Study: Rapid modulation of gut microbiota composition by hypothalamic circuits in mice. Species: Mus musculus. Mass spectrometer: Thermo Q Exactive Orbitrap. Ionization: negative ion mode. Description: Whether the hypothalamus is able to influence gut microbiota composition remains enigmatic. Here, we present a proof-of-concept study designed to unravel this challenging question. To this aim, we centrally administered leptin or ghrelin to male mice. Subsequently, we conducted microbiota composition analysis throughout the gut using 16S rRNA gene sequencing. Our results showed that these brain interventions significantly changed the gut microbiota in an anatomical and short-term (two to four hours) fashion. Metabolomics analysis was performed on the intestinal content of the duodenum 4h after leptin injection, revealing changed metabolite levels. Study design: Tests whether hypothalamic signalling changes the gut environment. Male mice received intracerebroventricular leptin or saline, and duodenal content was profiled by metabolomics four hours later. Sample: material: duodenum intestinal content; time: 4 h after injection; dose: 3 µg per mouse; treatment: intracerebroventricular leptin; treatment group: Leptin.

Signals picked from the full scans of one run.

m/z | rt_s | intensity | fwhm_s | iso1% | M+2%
197.809 | 1322 | 1.2e5 | 29 | - | -
119.036 | 1322 | 9.3e4 | 23 | - | -
199.805 | 1322 | 8.0e4 | 36 | - | -
326.904 | 1322 | 6.7e4 | 174 | - | -
137.037 | 1322 | 5.3e4 | 113 | - | -
173.966 | 1322 | 4.7e4 | 42 | - | -
159.966 | 1322 | 4.1e4 | 55 | - | -
175.026 | 1322 | 4.0e4 | 42 | - | -
115.005 | 1322 | 3.9e4 | 19 | - | -
173.058 | 1322 | 3.8e4 | 48 | - | -
152.997 | 1322 | 3.2e4 | 32 | - | -
191.930 | 1322 | 3.2e4 | 39 | - | -
248.960 | 1325 | 1.1e5 | 325 | - | -
182.998 | 1325 | 1.0e5 | 77 | - | -
146.973 | 1328 | 6.4e4 | 61 | - | -
147.031 | 1328 | 6.3e4 | 109 | - | -
113.026 | 1328 | 6.2e4 | 399 | - | -
238.932 | 1328 | 6.0e4 | 61 | - | -
131.048 | 1328 | 5.0e4 | 106 | - | -
88.989 | 1328 | 4.7e4 | 139 | - | -
91.028 | 1332 | 3.4e5 | 16 | - | -
93.010 | 1332 | 4.6e4 | 23 | - | -
216.885 | 1332 | 4.0e4 | 26 | - | -
171.987 | 1332 | 3.0e4 | 35 | - | -
83.026 | 1335 | 1.4e5 | 74 | - | -
235.926 | 1335 | 4.3e4 | 142 | - | -
181.919 | 1335 | 4.1e4 | 23 | - | -
142.983 | 1338 | 5.2e4 | 200 | - | -
226.909 | 1341 | 5.2e4 | 22 | - | -
260.916 | 1341 | 4.4e4 | 26 | - | -
91.028 | 1344 | 4.3e5 | 26 | - | -
157.013 | 1344 | 2.8e5 | 200 | - | -
168.837 | 1344 | 1.6e5 | 32 | - | -
195.856 | 1344 | 1.1e5 | 35 | - | -
375.276 | 1344 | 8.5e4 | 61 | - | -
115.041 | 1344 | 7.1e4 | 158 | - | -
113.056 | 1344 | 6.8e4 | 218 | - | -
178.921 | 1344 | 5.2e4 | 58 | - | -
213.917 | 1344 | 4.6e4 | 64 | - | -
182.897 | 1344 | 4.5e4 | 55 | - | -
188.859 | 1344 | 3.3e4 | 26 | - | -
162.057 | 1344 | 3.2e4 | 22 | - | -
186.865 | 1344 | 3.0e4 | 23 | - | -
239.078 | 1348 | 4.0e4 | 58 | - | -
174.830 | 1348 | 3.9e4 | 39 | - | -
135.052 | 1348 | 3.6e4 | 29 | - | -
201.849 | 1348 | 2.7e4 | 29 | - | -
68.996 | 1351 | 3.1e5 | 19 | - | -
170.834 | 1351 | 2.2e5 | 35 | - | -
197.853 | 1351 | 1.2e5 | 29 | - | -
172.831 | 1351 | 1.0e5 | 32 | - | -
258.916 | 1354 | 1.7e5 | 80 | - | -
124.892 | 1354 | 7.1e4 | 119 | - | -
187.853 | 1354 | 6.3e4 | 68 | - | -
88.005 | 1354 | 4.9e4 | 19 | - | -
128.879 | 1354 | 4.3e4 | 42 | - | -
199.851 | 1354 | 4.1e4 | 35 | - | -
311.222 | 1354 | 3.1e4 | 26 | - | -
177.906 | 1354 | 2.8e4 | 26 | - | -
216.885 | 1357 | 4.6e4 | 39 | - | -
451.271 | 1357 | 3.6e4 | 29 | - | -
173.094 | 1357 | 3.6e4 | 45 | - | -
189.870 | 1357 | 3.1e4 | 26 | - | -
143.866 | 1360 | 1.6e5 | 116 | - | -
163.874 | 1360 | 8.3e4 | 145 | - | -
148.045 | 1360 | 7.6e4 | 106 | - | -
192.067 | 1360 | 5.4e4 | 64 | - | -
135.972 | 1360 | 3.9e4 | 35 | - | -
346.056 | 1360 | 3.9e4 | 29 | - | -
218.983 | 1360 | 3.8e4 | 23 | - | -
453.286 | 1364 | 9.4e4 | 354 | - | -
188.950 | 1364 | 8.6e4 | 67 | - | -
275.906 | 1364 | 8.2e4 | 132 | - | -
123.063 | 1364 | 6.2e4 | 84 | - | -
265.877 | 1364 | 5.8e4 | 109 | - | -
98.026 | 1364 | 5.4e4 | 39 | - | -
343.894 | 1364 | 5.3e4 | 132 | - | -
114.991 | 1364 | 5.3e4 | 64 | - | -
195.906 | 1364 | 4.2e4 | 61 | - | -
191.863 | 1364 | 4.2e4 | 209 | - | -
143.036 | 1364 | 3.9e4 | 51 | - | -
74.025 | 1364 | 3.2e4 | 45 | - | -
302.942 | 1364 | 3.1e4 | 35 | - | -
255.922 | 1364 | 2.9e4 | 22 | - | -
190.929 | 1367 | 7.7e5 | 402 | - | -
91.028 | 1367 | 4.7e5 | 61 | - | -
207.919 | 1367 | 2.1e5 | 100 | - | -
182.998 | 1367 | 9.6e4 | 77 | - | -
94.012 | 1367 | 6.8e4 | 235 | - | -
181.073 | 1367 | 6.6e4 | 22 | - | -
292.896 | 1367 | 4.1e4 | 35 | - | -
188.859 | 1367 | 3.9e4 | 26 | - | -
246.988 | 1367 | 3.6e4 | 51 | - | -
146.940 | 1370 | 2.3e5 | 409 | - | -
228.999 | 1370 | 1.7e5 | 19 | - | -
225.000 | 1370 | 5.6e4 | 154 | - | -
217.878 | 1370 | 4.5e4 | 29 | - | -
170.885 | 1370 | 4.4e4 | 138 | - | -
136.911 | 1373 | 5.2e4 | 132 | - | -
138.861 | 1373 | 4.9e4 | 58 | - | -
243.010 | 1373 | 4.1e4 | 35 | - | -
316.875 | 1373 | 3.9e4 | 19 | - | -
216.885 | 1373 | 3.8e4 | 26 | - | -
139.005 | 1373 | 3.0e4 | 29 | - | -
400.279 | 1376 | 4.2e4 | 51 | - | -
333.938 | 1376 | 3.8e4 | 64 | - | -
73.030 | 1376 | 2.6e4 | 19 | - | -
122.026 | 1380 | 1.3e5 | 601 | - | -
137.047 | 1380 | 6.6e4 | 29 | - | -
125.037 | 1380 | 6.1e4 | 157 | - | -
289.902 | 1380 | 5.0e4 | 90 | - | -
212.865 | 1380 | 3.8e4 | 19 | - | -
188.934 | 1383 | 6.9e4 | 77 | - | -
132.068 | 1383 | 5.7e4 | 119 | - | -
179.057 | 1383 | 5.1e4 | 67 | - | -
118.905 | 1383 | 4.7e4 | 48 | - | -
197.068 | 1383 | 4.6e4 | 154 | - | -
194.083 | 1383 | 4.5e4 | 219 | - | -
401.292 | 1383 | 4.4e4 | 90 | - | -
248.887 | 1386 | 5.6e4 | 135 | - | -
214.954 | 1386 | 4.6e4 | 32 | - | -
276.923 | 1386 | 2.6e4 | 32 | - | -
238.932 | 1389 | 5.1e4 | 58 | - | -
90.912 | 1389 | 4.2e4 | 29 | - | -
206.922 | 1389 | 3.8e4 | 64 | - | -
255.822 | 1396 | 2.4e5 | 39 | - | -
102.021 | 1396 | 1.6e5 | 29 | - | -
82.947 | 1396 | 5.7e4 | 135 | - | -
159.067 | 1396 | 5.2e4 | 106 | - | -
259.934 | 1396 | 3.3e4 | 42 | - | -
257.919 | 1396 | 2.9e4 | 23 | - | -
175.026 | 1399 | 4.0e4 | 74 | - | -
159.987 | 1399 | 3.8e4 | 39 | - | -
156.068 | 1399 | 3.7e4 | 51 | - | -
171.987 | 1399 | 3.0e4 | 32 | - | -
68.995 | 1402 | 3.0e5 | 16 | - | -
196.922 | 1402 | 4.0e4 | 32 | - | -
315.833 | 1405 | 3.7e4 | 42 | - | -
196.948 | 1405 | 3.1e4 | 39 | - | -
83.026 | 1409 | 1.4e5 | 55 | - | -
144.925 | 1409 | 5.5e4 | 39 | - | -
186.865 | 1409 | 5.0e4 | 64 | - | -
142.997 | 1409 | 4.3e4 | 87 | - | -
179.904 | 1409 | 3.9e4 | 35 | - | -
255.922 | 1409 | 3.5e4 | 32 | - | -
282.941 | 1409 | 2.5e4 | 13 | - | -
92.975 | 1412 | 2.0e5 | 334 | - | -
327.095 | 1412 | 5.7e4 | 16 | - | -
96.010 | 1412 | 5.4e4 | 26 | - | -
292.987 | 1412 | 3.5e4 | 22 | - | -
316.948 | 1412 | 3.4e4 | 29 | - | -
139.005 | 1412 | 2.3e4 | 23 | - | -
148.045 | 1415 | 7.8e4 | 93 | - | -
228.065 | 1415 | 3.7e4 | 45 | - | -
144.047 | 1418 | 3.7e4 | 26 | - | -
228.905 | 1425 | 8.3e4 | 45 | - | -
245.904 | 1425 | 4.1e4 | 35 | - | -
346.056 | 1425 | 3.6e4 | 16 | - | -
312.095 | 1428 | 5.2e5 | 925 | 16 | -
197.809 | 1428 | 2.3e5 | 26 | - | -
146.924 | 1428 | 1.8e5 | 22 | - | -
195.812 | 1428 | 1.7e5 | 19 | - | -
216.882 | 1428 | 1.6e5 | 16 | - | -
209.920 | 1428 | 1.3e5 | 61 | - | -
91.018 | 1428 | 1.2e5 | 29 | - | -
211.914 | 1428 | 1.2e5 | 125 | - | -
136.036 | 1428 | 6.2e4 | 64 | - | -
136.896 | 1428 | 6.1e4 | 80 | - | -
277.906 | 1428 | 5.8e4 | 51 | - | -
226.065 | 1428 | 5.4e4 | 219 | - | -
160.063 | 1428 | 4.6e4 | 45 | - | -
190.950 | 1428 | 4.5e4 | 58 | - | -
177.042 | 1428 | 3.8e4 | 32 | - | -
258.937 | 1428 | 3.4e4 | 48 | - | -
192.930 | 1431 | 4.7e5 | 61 | - | -
194.925 | 1431 | 2.1e5 | 55 | - | -
260.916 | 1431 | 1.1e5 | 64 | - | -
148.920 | 1431 | 8.0e4 | 29 | - | -
102.935 | 1431 | 6.8e4 | 13 | - | -
197.067 | 1431 | 5.3e4 | 103 | - | -
182.920 | 1431 | 4.2e4 | 45 | - | -
236.954 | 1431 | 3.7e4 | 42 | - | -
157.873 | 1431 | 2.8e4 | 35 | - | -
115.016 | 1434 | 6.7e4 | 58 | - | -
328.904 | 1434 | 5.9e4 | 61 | - | -
182.979 | 1434 | 5.2e4 | 19 | - | -
185.094 | 1434 | 5.1e4 | 61 | - | -
226.910 | 1438 | 2.4e5 | 55 | - | -
228.999 | 1438 | 1.7e5 | 58 | - | -
163.915 | 1438 | 4.3e4 | 51 | - | -
132.068 | 1438 | 4.2e4 | 61 | - | -
159.067 | 1438 | 3.7e4 | 83 | - | -
68.996 | 1441 | 3.7e5 | 48 | - | -
142.052 | 1441 | 1.7e5 | 93 | - | -
148.940 | 1441 | 4.8e4 | 48 | - | -
158.047 | 1441 | 4.4e4 | 16 | - | -
310.932 | 1441 | 4.2e4 | 93 | - | -
173.094 | 1441 | 4.1e4 | 42 | - | -
200.094 | 1441 | 3.3e4 | 19 | - | -
137.026 | 1444 | 7.4e4 | 100 | - | -
192.034 | 1444 | 4.5e4 | 54 | - | -
151.062 | 1444 | 3.9e4 | 61 | - | -
140.037 | 1447 | 7.0e4 | 58 | - | -
262.911 | 1447 | 5.1e4 | 90 | - | -
185.057 | 1447 | 4.6e4 | 29 | - | -
143.036 | 1447 | 3.8e4 | 67 | - | -
90.981 | 1450 | 4.3e5 | 32 | - | -
243.062 | 1450 | 3.7e4 | 48 | - | -
87.009 | 1454 | 4.3e5 | 932 | - | -
269.088 | 1454 | 3.7e4 | 42 | - | -
210.932 | 1454 | 3.0e4 | 35 | - | -
177.041 | 1454 | 2.9e4 | 26 | - | -
437.291 | 1454 | 2.6e4 | 26 | - | -
247.892 | 1457 | 1.1e5 | 87 | - | -
118.905 | 1457 | 5.9e4 | 61 | - | -
98.026 | 1457 | 5.4e4 | 61 | - | -
239.078 | 1457 | 5.1e4 | 100 | - | -
185.846 | 1457 | 4.8e4 | 26 | - | -
245.902 | 1457 | 3.6e4 | 58 | - | -
346.056 | 1457 | 3.1e4 | 32 | - | -
188.859 | 1457 | 2.8e4 | 61 | - | -
94.973 | 1463 | 7.9e4 | 235 | - | -
400.279 | 1463 | 5.2e4 | 35 | - | -
138.861 | 1463 | 3.5e4 | 77 | - | -
155.047 | 1466 | 5.1e4 | 74 | - | -
84.944 | 1466 | 4.6e4 | 112 | - | -
224.042 | 1466 | 4.0e4 | 103 | - | -
248.887 | 1466 | 4.0e4 | 29 | - | -
175.026 | 1466 | 3.5e4 | 13 | - | -
91.028 | 1470 | 4.4e5 | 51 | - | -
403.307 | 1470 | 7.2e4 | 116 | - | -
225.000 | 1470 | 6.1e4 | 129 | - | -
311.223 | 1470 | 4.3e4 | 45 | - | -
159.987 | 1473 | 4.5e4 | 54 | - | -
142.997 | 1473 | 3.7e4 | 22 | - | -
292.896 | 1476 | 3.8e4 | 138 | - | -
68.996 | 1479 | 4.3e5 | 26 | - | -
182.997 | 1479 | 1.2e5 | 109 | - | -
117.057 | 1479 | 6.2e4 | 145 | - | -
243.010 | 1479 | 4.0e4 | 71 | - | -
144.047 | 1479 | 3.6e4 | 22 | - | -
148.981 | 1479 | 3.6e4 | 48 | - | -
295.228 | 1482 | 4.3e4 | 93 | - | -
227.078 | 1482 | 3.3e4 | 42 | - | -
165.838 | 1482 | 3.1e4 | 16 | - | -
182.980 | 1486 | 7.7e4 | 45 | - | -
91.027 | 1489 | 3.2e5 | 16 | - | -
187.110 | 1489 | 8.2e4 | 42 | - | -
187.099 | 1489 | 6.1e4 | 96 | - | -
210.868 | 1492 | 1.1e5 | 138 | - | -
171.079 | 1492 | 4.3e4 | 45 | - | -
84.010 | 1492 | 4.2e4 | 45 | - | -
193.855 | 1492 | 4.0e4 | 45 | - | -
73.971 | 1492 | 3.6e4 | 13 | - | -
196.948 | 1492 | 3.3e4 | 35 | - | -
228.999 | 1495 | 2.3e5 | 32 | - | -
194.083 | 1495 | 5.1e4 | 106 | - | -
451.270 | 1495 | 3.3e4 | 26 | - | -
91.028 | 1498 | 4.4e5 | 38 | - | -
90.981 | 1498 | 3.8e5 | 29 | - | -
192.067 | 1498 | 6.3e4 | 74 | - | -
132.068 | 1498 | 5.8e4 | 177 | - | -
135.972 | 1498 | 5.0e4 | 83 | - | -
88.005 | 1498 | 3.9e4 | 19 | - | -
91.012 | 1502 | 1.3e5 | 22 | - | -
178.921 | 1502 | 3.9e4 | 77 | - | -
197.809 | 1505 | 2.6e5 | 13 | - | -
145.063 | 1505 | 2.4e5 | 113 | - | -
195.812 | 1505 | 2.3e5 | 13 | - | -
129.040 | 1505 | 2.1e5 | 19 | - | -
116.037 | 1505 | 2.1e5 | 32 | - | -
165.043 | 1505 | 1.4e5 | 23 | - | -
142.052 | 1505 | 1.3e5 | 42 | - | -
199.806 | 1505 | 1.2e5 | 19 | - | -
173.094 | 1505 | 6.5e4 | 19 | - | -
140.037 | 1505 | 4.7e4 | 58 | - | -
265.851 | 1505 | 4.6e4 | 35 | - | -
159.966 | 1505 | 4.5e4 | 45 | - | -
185.058 | 1505 | 4.1e4 | 58 | - | -
205.840 | 1505 | 3.9e4 | 26 | - | -
157.038 | 1505 | 2.9e4 | 61 | - | -
144.068 | 1508 | 6.6e4 | 93 | - | -
185.094 | 1508 | 5.0e4 | 32 | - | -
143.036 | 1508 | 4.1e4 | 39 | - | -
183.055 | 1508 | 2.6e4 | 23 | - | -
98.026 | 1511 | 4.8e4 | 58 | - | -
128.879 | 1511 | 4.8e4 | 45 | - | -
327.095 | 1511 | 4.1e4 | 100 | - | -
192.034 | 1511 | 2.9e4 | 16 | - | -
90.981 | 1515 | 4.5e5 | 39 | - | -
91.028 | 1515 | 2.1e5 | 23 | - | -
399.275 | 1515 | 1.5e5 | 55 | - | -
91.991 | 1515 | 6.9e4 | 64 | - | -
164.958 | 1515 | 4.3e4 | 132 | - | -
156.068 | 1515 | 4.2e4 | 42 | - | -
199.850 | 1515 | 3.8e4 | 45 | - | -
215.881 | 1518 | 1.9e5 | 231 | - | -
182.981 | 1518 | 1.3e5 | 42 | - | -
265.877 | 1518 | 5.5e4 | 186 | - | -
264.880 | 1518 | 3.6e4 | 19 | - | -
91.027 | 1524 | 2.8e5 | 23 | - | -
243.062 | 1524 | 4.9e4 | 87 | - | -
159.987 | 1524 | 4.1e4 | 32 | - | -
401.291 | 1524 | 4.0e4 | 32 | - | -
151.062 | 1524 | 2.3e4 | 23 | - | -
212.885 | 1531 | 3.9e5 | 257 | - | -
224.909 | 1531 | 1.5e5 | 190 | - | -
240.902 | 1531 | 1.1e5 | 151 | - | -
188.859 | 1531 | 3.8e4 | 100 | - | -
780.494 | 1531 | 3.8e4 | 16 | - | -
311.223 | 1531 | 3.4e4 | 68 | - | -
84.010 | 1531 | 3.3e4 | 35 | - | -
188.896 | 1534 | 1.3e5 | 209 | - | -
343.894 | 1534 | 4.8e4 | 90 | - | -
182.923 | 1534 | 4.3e4 | 68 | - | -
73.971 | 1534 | 4.3e4 | 42 | - | -
115.016 | 1534 | 3.8e4 | 45 | - | -
175.982 | 1534 | 3.2e4 | 26 | - | -
232.932 | 1534 | 3.1e4 | 42 | - | -
213.917 | 1537 | 5.7e4 | 145 | - | -
191.930 | 1537 | 3.0e4 | 19 | - | -
90.981 | 1540 | 3.5e5 | 26 | - | -
168.837 | 1540 | 1.2e5 | 109 | - | -
195.856 | 1540 | 8.5e4 | 93 | - | -
189.871 | 1540 | 5.4e4 | 244 | - | -
269.088 | 1540 | 2.8e4 | 19 | - | -
122.896 | 1544 | 2.6e5 | 238 | - | -
187.871 | 1544 | 8.4e4 | 106 | - | -
195.906 | 1544 | 6.7e4 | 77 | - | -
196.921 | 1544 | 3.6e4 | 45 | - | -
346.056 | 1544 | 3.6e4 | 48 | - | -
188.950 | 1547 | 6.3e4 | 260 | - | -
163.930 | 1547 | 4.7e4 | 45 | - | -
214.954 | 1550 | 4.9e4 | 87 | - | -
255.922 | 1550 | 4.4e4 | 103 | - | -
176.844 | 1550 | 4.3e4 | 35 | - | -
173.058 | 1550 | 3.7e4 | 42 | - | -
185.867 | 1553 | 8.3e5 | 279 | - | -
161.877 | 1553 | 6.7e5 | 267 | - | -
182.998 | 1553 | 1.6e5 | 106 | - | -
197.853 | 1553 | 9.7e4 | 141 | - | -
239.904 | 1553 | 8.7e4 | 93 | - | -
172.831 | 1553 | 8.4e4 | 67 | - | -
91.027 | 1556 | 4.0e5 | 19 | - | -
265.950 | 1556 | 6.2e4 | 42 | - | -
199.851 | 1556 | 3.9e4 | 64 | - | -
124.892 | 1560 | 8.8e4 | 186 | - | -
183.005 | 1560 | 5.1e4 | 67 | - | -
153.032 | 1560 | 4.0e4 | 29 | - | -
68.996 | 1563 | 5.2e5 | 87 | - | -
147.964 | 1563 | 1.0e5 | 305 | - | -
272.912 | 1563 | 5.4e4 | 42 | - | -
169.063 | 1563 | 4.8e4 | 26 | - | -
174.830 | 1563 | 4.8e4 | 64 | - | -
185.058 | 1563 | 4.4e4 | 16 | - | -
157.873 | 1563 | 3.5e4 | 23 | - | -
172.987 | 1563 | 3.2e4 | 35 | - | -
209.950 | 1566 | 1.4e5 | 135 | - | -
146.984 | 1566 | 1.1e5 | 138 | - | -
187.853 | 1566 | 8.7e4 | 23 | - | -
157.884 | 1566 | 8.6e4 | 174 | - | -
214.892 | 1566 | 6.6e4 | 180 | - | -
217.878 | 1566 | 5.8e4 | 151 | - | -
82.947 | 1566 | 5.3e4 | 97 | - | -
185.846 | 1566 | 5.0e4 | 222 | - | -
313.931 | 1566 | 4.0e4 | 45 | - | -
91.028 | 1569 | 3.4e5 | 45 | - | -
170.834 | 1569 | 1.8e5 | 106 | - | -
235.926 | 1573 | 3.9e4 | 32 | - | -
90.981 | 1576 | 4.1e5 | 16 | - | -
102.021 | 1576 | 1.8e5 | 13 | - | -
199.806 | 1576 | 1.2e5 | 16 | - | -
163.041 | 1576 | 7.0e4 | 29 | - | -
185.094 | 1576 | 4.9e4 | 64 | - | -
316.875 | 1576 | 3.6e4 | 58 | - | -
184.903 | 1576 | 3.5e4 | 116 | - | -
193.855 | 1576 | 3.2e4 | 32 | - | -
159.973 | 1579 | 9.7e4 | 183 | - | -
116.908 | 1579 | 5.2e4 | 32 | - | -
238.932 | 1579 | 5.0e4 | 109 | - | -
123.063 | 1579 | 4.9e4 | 116 | - | -
173.058 | 1579 | 4.1e4 | 61 | - | -
299.931 | 1579 | 3.6e4 | 64 | - | -
91.029 | 1582 | 3.0e5 | 26 | - | -
190.859 | 1582 | 2.0e5 | 244 | - | -
182.983 | 1582 | 1.9e5 | 39 | - | -
170.885 | 1582 | 8.2e4 | 215 | - | -
146.961 | 1582 | 7.7e4 | 32 | - | -
128.879 | 1582 | 5.9e4 | 39 | - | -
187.935 | 1582 | 5.6e4 | 215 | - | -
139.005 | 1582 | 4.7e4 | 39 | - | -
84.944 | 1582 | 4.6e4 | 109 | - | -
126.906 | 1582 | 4.4e4 | 48 | - | -
182.923 | 1582 | 3.5e4 | 54 | - | -
666.163 | 1582 | 3.3e4 | 35 | - | -
197.067 | 1582 | 3.2e4 | 42 | - | -
186.898 | 1585 | 4.0e5 | 231 | - | -
168.888 | 1585 | 2.3e5 | 234 | - | -
179.057 | 1585 | 6.3e4 | 61 | - | -
115.041 | 1585 | 4.3e4 | 119 | - | -
